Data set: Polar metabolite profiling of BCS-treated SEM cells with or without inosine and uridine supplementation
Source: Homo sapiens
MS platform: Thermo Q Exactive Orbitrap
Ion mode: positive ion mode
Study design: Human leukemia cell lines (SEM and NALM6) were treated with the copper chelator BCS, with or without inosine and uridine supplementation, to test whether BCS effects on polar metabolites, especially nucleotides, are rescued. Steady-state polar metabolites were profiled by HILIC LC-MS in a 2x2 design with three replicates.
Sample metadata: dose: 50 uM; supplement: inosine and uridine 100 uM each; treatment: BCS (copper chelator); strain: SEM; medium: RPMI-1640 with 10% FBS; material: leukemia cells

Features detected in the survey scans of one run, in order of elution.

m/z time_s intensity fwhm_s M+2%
706.224 987 4.3e4 20 -
233.967 988 3.9e4 92 -
164.103 990 8.2e4 53 -
249.108 994 1.7e5 7 -
311.944 999 4.9e4 127 -
224.979 1001 7.2e4 167 -
249.108 1002 1.5e5 5 -
163.071 1003 4.7e5 32 -
119.085 1004 2.1e5 37 -
351.937 1004 8.4e4 124 -
706.368 1005 5.0e4 18 -
280.983 1008 3.8e4 166 -
378.900 1012 5.5e4 88 -
828.423 1012 5.5e4 10 -
452.880 1013 5.1e4 72 -
322.910 1015 5.6e4 185 -
166.090 1019 4.7e4 38 -
358.871 1023 4.0e4 114 -
118.090 1037 6.3e4 16 -
